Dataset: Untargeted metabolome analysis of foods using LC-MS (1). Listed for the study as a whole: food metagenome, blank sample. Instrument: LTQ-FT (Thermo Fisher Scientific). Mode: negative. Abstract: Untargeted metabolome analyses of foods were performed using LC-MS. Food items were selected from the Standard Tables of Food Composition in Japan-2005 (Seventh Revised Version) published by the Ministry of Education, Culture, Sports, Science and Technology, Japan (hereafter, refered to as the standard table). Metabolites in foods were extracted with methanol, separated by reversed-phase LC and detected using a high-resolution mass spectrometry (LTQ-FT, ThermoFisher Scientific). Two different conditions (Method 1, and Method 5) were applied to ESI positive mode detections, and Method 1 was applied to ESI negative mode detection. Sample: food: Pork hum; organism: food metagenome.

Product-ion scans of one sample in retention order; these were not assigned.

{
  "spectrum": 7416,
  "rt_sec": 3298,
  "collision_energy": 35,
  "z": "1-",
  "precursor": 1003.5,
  "peaks": [[551.5,1.00],[925.7,0.33],[973.5,0.13],[831.5,0.11],[974.4,0.11],[975.1,0.06],[946.7,0.05],[872.5,0.05],[582.5,0.05],[943.5,0.05],[960.9,0.04],[987.0,0.04],[986.2,0.04],[519.5,0.04]]
}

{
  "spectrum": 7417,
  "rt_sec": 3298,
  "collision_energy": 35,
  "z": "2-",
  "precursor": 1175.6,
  "peaks": [[957.6,1.00],[1393.5,0.88],[1131.7,0.04],[1013.5,0.04],[999.2,0.04]]
}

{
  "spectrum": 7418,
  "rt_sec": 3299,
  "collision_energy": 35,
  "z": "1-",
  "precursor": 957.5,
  "peaks": [[939.5,1.00],[631.4,0.57],[541.6,0.55],[749.5,0.50],[895.5,0.46],[473.4,0.28],[613.4,0.20],[811.4,0.15],[425.5,0.05],[767.8,0.05],[615.5,0.05],[453.6,0.04],[913.6,0.04],[645.6,0.03],[793.4,0.03],[649.6,0.03]]
}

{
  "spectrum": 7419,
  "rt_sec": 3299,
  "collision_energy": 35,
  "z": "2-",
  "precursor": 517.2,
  "peaks": [[533.4,1.00],[709.4,0.86],[508.4,0.72],[647.4,0.46],[413.4,0.43],[665.4,0.41],[551.4,0.40],[486.3,0.34],[710.5,0.29],[309.4,0.28],[633.4,0.25],[534.5,0.24],[345.2,0.24],[444.6,0.23],[691.4,0.23],[486.9,0.20],[552.5,0.17],[648.5,0.15],[809.5,0.14],[354.3,0.12],[634.4,0.12],[549.4,0.12],[422.4,0.10],[666.5,0.10],[692.4,0.09],[265.1,0.09],[275.2,0.09],[683.6,0.08]]
}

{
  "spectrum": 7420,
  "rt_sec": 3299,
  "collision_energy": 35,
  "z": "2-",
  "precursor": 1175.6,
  "peaks": [[1012.4,1.00],[1156.4,0.52],[1113.5,0.39],[959.7,0.28],[1078.5,0.24],[528.7,0.22],[717.6,0.21],[1461.2,0.21],[804.5,0.19],[1364.7,0.19],[687.5,0.18],[1157.4,0.18],[1011.7,0.16],[1079.2,0.15],[805.6,0.15],[1392.0,0.13],[1138.5,0.13],[1091.4,0.13],[1115.5,0.13],[1013.6,0.13],[1872.2,0.09],[926.6,0.08],[982.8,0.08],[1160.8,0.08],[950.3,0.06],[951.2,0.06],[747.3,0.06],[542.3,0.05]]
}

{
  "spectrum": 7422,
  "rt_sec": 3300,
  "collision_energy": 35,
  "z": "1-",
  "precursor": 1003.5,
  "peaks": [[551.4,1.00],[925.6,0.29],[945.9,0.07],[986.4,0.06],[962.1,0.04],[806.7,0.03]]
}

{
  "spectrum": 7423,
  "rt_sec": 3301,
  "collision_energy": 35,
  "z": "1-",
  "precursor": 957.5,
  "peaks": [[939.6,1.00],[631.6,0.82],[541.6,0.59],[895.6,0.55],[473.4,0.34],[749.5,0.33],[811.5,0.26],[613.5,0.24],[441.6,0.10],[767.6,0.10],[453.4,0.10],[587.5,0.08],[543.6,0.07],[913.3,0.05],[661.8,0.04],[649.6,0.04],[793.6,0.04],[629.8,0.03],[495.4,0.03]]
}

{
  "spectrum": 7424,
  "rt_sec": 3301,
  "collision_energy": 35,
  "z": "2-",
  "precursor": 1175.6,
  "peaks": [[957.6,1.00],[1393.6,0.96],[1131.6,0.06]]
}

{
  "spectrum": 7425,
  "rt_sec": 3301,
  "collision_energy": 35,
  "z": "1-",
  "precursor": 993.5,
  "peaks": [[957.5,1.00]]
}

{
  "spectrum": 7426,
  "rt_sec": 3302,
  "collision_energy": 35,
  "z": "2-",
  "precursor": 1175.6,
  "peaks": [[1012.5,1.00],[1879.7,0.77],[1079.4,0.54],[1157.7,0.54],[1077.2,0.38],[1011.3,0.36],[1391.6,0.32],[1156.6,0.30],[959.5,0.29],[985.4,0.25],[1013.7,0.22],[1143.9,0.20],[737.3,0.18],[960.6,0.17],[610.5,0.16],[1984.9,0.12],[1100.6,0.11],[1392.7,0.10],[1949.8,0.10],[1090.4,0.09],[1086.8,0.09],[1363.4,0.09],[950.7,0.09],[1137.5,0.08],[805.7,0.08],[1108.7,0.07],[983.3,0.07],[1965.0,0.07]]
}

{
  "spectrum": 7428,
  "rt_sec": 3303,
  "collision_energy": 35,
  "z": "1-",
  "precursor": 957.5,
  "peaks": [[939.6,1.00],[895.5,0.75],[631.3,0.56],[473.4,0.48],[749.4,0.45],[541.6,0.44],[811.5,0.40],[613.5,0.25],[767.5,0.16],[543.6,0.13],[453.4,0.10],[471.6,0.09],[605.6,0.07],[629.6,0.06],[649.2,0.05],[649.9,0.05],[441.5,0.04],[929.9,0.04],[503.8,0.04],[425.4,0.04],[793.5,0.03]]
}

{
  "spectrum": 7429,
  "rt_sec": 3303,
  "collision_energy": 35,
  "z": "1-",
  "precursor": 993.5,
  "peaks": [[957.5,1.00]]
}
